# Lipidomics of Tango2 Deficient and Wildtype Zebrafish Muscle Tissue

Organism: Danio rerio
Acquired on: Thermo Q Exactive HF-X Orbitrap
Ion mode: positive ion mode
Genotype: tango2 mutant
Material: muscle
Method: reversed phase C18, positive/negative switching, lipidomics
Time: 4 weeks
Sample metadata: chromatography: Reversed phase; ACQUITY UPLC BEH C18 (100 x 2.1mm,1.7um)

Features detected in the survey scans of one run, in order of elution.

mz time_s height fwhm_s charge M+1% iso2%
867.7989 939 1.4e7 7 1 66 22
951.7791 939 7.4e6 11 1 82 37
986.8745 939 5.0e6 11 1 48 -
985.8868 939 4.5e6 23 - - -
913.8219 939 4.4e6 13 - - -
921.8666 939 3.3e6 23 - - -
965.8595 939 2.9e6 19 - - -
1771.5782 939 2.5e6 5 - - -
1745.5602 939 2.3e6 5 - - -
699.6038 939 2.1e6 54 1 39 -
537.5385 939 2.0e6 16 - - -
1117.1584 939 1.8e6 8 1 87 -
326.3785 939 1.3e6 41 - - -
608.3946 939 1.3e6 9 - - -
743.6794 939 1.2e6 31 - - -
1215.2355 939 1.1e6 9 - - -
571.0833 939 1.1e6 223 - - -
1060.2960 939 1.1e6 23 - - -
908.8327 941 6.1e6 5 - - -
841.7846 941 5.4e6 7 1 63 -
987.8326 941 4.2e6 15 1 63 -
1096.1346 941 1.8e6 27 - - -
1078.1246 941 1.2e6 7 - - -
1032.8977 942 1.2e7 13 1 76 -
873.7317 942 7.4e6 7 1 73 -
683.6087 942 4.6e6 152 - - -
1809.5399 942 4.2e6 7 1 137 -
1003.8080 942 2.0e6 13 - - -
961.8196 943 1.0e7 13 1 66 -
939.8396 943 5.2e6 12 - - -
977.7945 943 3.9e6 13 1 82 37
1012.8914 943 3.0e6 15 1 61 -
989.8465 943 2.2e6 12 1 77 -
996.8755 943 1.4e6 5 - - -
661.6139 945 1.4e7 9 1 50 -
1011.8369 945 3.2e6 9 1 67 -
1058.9116 945 2.3e6 9 1 78 -
1027.8108 945 1.8e6 7 1 64 -
635.5966 948 1.1e7 13 1 44 -
651.5935 948 1.1e7 7 1 47 -
952.8911 948 2.5e6 5 - - -
905.7614 948 1.4e6 22 - - -
707.5987 948 1.3e6 5 - - -
1841.0233 948 1.2e6 20 - - -
1061.9311 948 1.2e6 9 - - -
1120.1744 948 1.0e6 8 - - -
1082.9151 949 1.4e6 5 - - -
1841.5231 949 1.3e6 12 1 75 -
619.5674 950 1.5e7 14 1 42 -
913.7639 950 3.4e6 12 1 67 28
563.5413 950 3.0e6 8 1 39 -
948.8581 950 2.6e6 14 1 55 -
1136.1679 950 1.2e6 22 1 83 -
897.7891 952 8.8e6 14 - - -
591.5715 952 1.7e6 16 1 48 -
593.5518 953 2.2e7 14 1 40 11
647.5987 953 9.6e6 11 1 48 -
949.8207 953 4.9e6 11 1 75 -
537.5247 953 2.8e6 5 - - -
1051.0169 953 2.7e6 8 1 61 -
1883.5617 953 2.5e6 7 1 134 -
965.7956 953 2.3e6 10 1 59 -
887.7484 953 2.0e6 11 1 64 -
1000.8921 953 1.6e6 8 - - -
509.4576 953 1.1e6 45 - - -
589.5558 953 1.1e6 14 - - -
1069.0291 953 1.0e6 5 - - -
621.5832 954 1.3e7 8 1 47 10
645.5832 954 9.6e6 10 1 44 -
923.8052 954 7.0e6 12 - - -
871.7746 954 5.9e6 12 - - -
939.7802 954 2.7e6 12 1 63 -
565.5572 954 2.2e6 5 1 40 -
974.8757 954 2.1e6 14 1 53 -
898.8975 954 1.5e6 5 1 73 -
970.8821 956 1.6e7 10 1 69 -
673.6143 956 4.6e6 8 1 47 -
975.8346 956 2.2e6 7 1 74 -
1108.1761 956 1.4e6 12 1 91 -
1026.0957 957 5.0e6 8 1 86 36
1043.1223 957 1.9e6 8 1 93 -
1020.8979 958 6.8e6 9 1 78 -
671.5992 958 1.7e6 9 - - -
649.6138 960 4.1e6 14 1 45 -
994.8820 961 1.0e7 8 1 74 -
687.6300 961 8.1e6 16 - - -
999.8358 961 1.2e6 11 - - -
659.5985 962 2.1e7 14 1 43 -
937.8208 962 1.4e7 11 1 67 23
685.6184 962 1.2e7 18 1 49 -
631.5672 962 9.7e6 12 1 48 -
986.9050 962 7.8e6 15 - - -
953.7950 962 5.7e6 11 1 68 27
988.8885 962 3.8e6 11 1 55 -
921.8495 962 3.3e6 5 1 58 -
1094.9062 962 1.3e6 15 1 81 -
1046.9133 962 1.1e6 11 1 70 -
1159.2059 962 1.1e6 16 1 91 -
915.8362 962 1.1e6 8 - - -
963.8351 964 8.3e6 11 1 80 -
1014.9067 964 2.5e6 11 1 87 -
1957.5786 964 1.9e6 5 1 128 -
537.5369 964 1.8e6 98 - - -
941.8559 964 1.8e6 10 - - -
713.6457 964 1.0e6 22 - - -
661.6138 965 2.0e7 10 1 50 -
927.7792 965 1.3e7 8 1 67 24
962.8740 965 9.7e6 8 1 48 -
1010.9106 965 8.1e6 18 1 68 28
895.8313 965 7.3e6 8 1 59 21
979.8112 965 4.4e6 10 1 69 30
1138.1844 965 1.5e6 14 1 76 -
1692.4831 965 1.4e6 10 2 104 -
970.9535 965 1.1e6 5 - - -
553.5108 965 1.1e6 5 - - -
885.7900 966 1.3e7 7 1 66 22
901.7635 966 4.6e6 7 1 56 -
869.8165 966 2.5e6 7 - - -
635.5977 968 1.8e7 10 1 46 9
688.6333 968 3.4e6 16 - - -
1060.9293 968 2.6e6 10 1 75 -
987.9085 968 2.2e6 16 - - -
760.6737 968 1.0e6 113 - - -
1034.9136 969 1.0e7 8 1 75 43
989.8479 969 3.4e6 16 1 67 -
967.8783 969 3.1e6 27 - - -
1005.8211 969 1.9e6 15 1 55 -
1041.9291 969 1.6e6 25 - - -
463.8435 969 1.3e6 155 - - -
1039.8678 969 1.2e6 7 1 62 -
1040.9220 969 1.2e6 15 - - -
689.6451 971 5.3e6 11 1 51 10
1009.9014 973 6.8e6 8 - - -
663.6302 973 5.5e6 8 1 47 -
1013.8527 973 1.2e6 16 - - -
647.5989 977 1.0e7 10 1 50 -
925.8212 977 5.5e6 10 1 73 25
941.7960 977 2.5e6 8 1 64 -
976.8905 977 1.8e6 10 1 43 -
591.5722 977 1.2e6 14 - - -
972.8978 979 1.6e7 8 1 71 28
675.6298 979 5.3e6 11 1 47 -
977.8500 979 2.1e6 10 1 78 40
926.9291 979 1.2e6 6 - - -
993.8273 979 1.2e6 7 - - -
621.5831 980 1.5e7 8 1 43 10
649.6142 980 1.0e7 9 1 46 10
673.6144 980 5.8e6 9 1 44 -
951.8364 980 3.8e6 13 1 80 28
645.5841 980 2.4e6 9 1 47 -
967.8117 980 2.0e6 11 1 64 -
915.7797 980 1.6e6 9 1 78 -
546.8815 980 1.5e6 155 - - -
1002.9051 980 1.3e6 11 1 57 -
950.8769 980 1.3e6 17 - - -
1150.2225 980 1.1e6 11 1 81 -
1068.1427 982 3.7e6 8 1 84 38
998.9126 982 3.6e6 11 1 67 -
1085.1696 982 2.0e6 7 1 90 -
1048.9293 984 1.6e6 10 1 71 44
687.6300 986 8.3e6 17 1 51 -
1012.9284 987 6.0e6 20 1 73 29
1022.9136 987 3.3e6 8 1 64 43
1016.9203 987 1.8e6 14 - - -
715.6617 987 1.6e6 11 1 52 -
523.8653 987 1.0e6 122 - - -
965.8530 989 5.9e6 14 1 71 -
713.6463 989 1.4e6 13 1 56 -
661.6141 990 2.1e7 11 1 47 -
939.8370 991 9.1e6 8 1 66 23
633.5828 991 8.1e6 10 1 42 -
991.8645 991 2.9e6 13 1 75 -
990.9056 991 2.7e6 8 1 46 -
509.8491 991 2.4e6 148 - - -
923.8653 991 1.9e6 7 1 68 -
1007.8414 991 1.7e6 11 1 66 -
1180.2306 991 1.1e6 20 1 67 -
635.5983 993 2.1e7 8 1 44 9
689.6449 993 7.6e6 13 1 48 -
955.8104 993 4.0e6 8 1 73 37
981.8242 993 2.7e6 14 1 60 -
1042.9358 993 1.9e6 20 1 54 -
1039.9454 993 1.3e6 20 - - -
1017.9300 993 1.2e6 13 - - -
561.9180 993 1.1e6 111 - - -
607.5671 994 2.4e7 8 1 43 11
663.6289 994 1.1e7 10 1 50 -
913.8215 994 7.8e6 8 1 63 22
1010.9126 994 3.1e6 7 - - -
929.7952 994 3.0e6 8 1 69 -
897.8473 994 1.9e6 7 - - -
505.8547 994 1.5e6 133 - - -
464.8510 996 1.0e6 114 - - -
565.5686 998 2.0e6 95 - - -
1063.9479 998 1.3e6 11 1 89 -
1038.9416 1001 2.4e6 20 - - -
1037.9318 1001 2.2e6 9 - - -
691.6590 1001 1.7e6 17 - - -
948.8975 1006 2.1e7 10 1 64 23
675.6299 1006 5.1e6 11 1 49 -
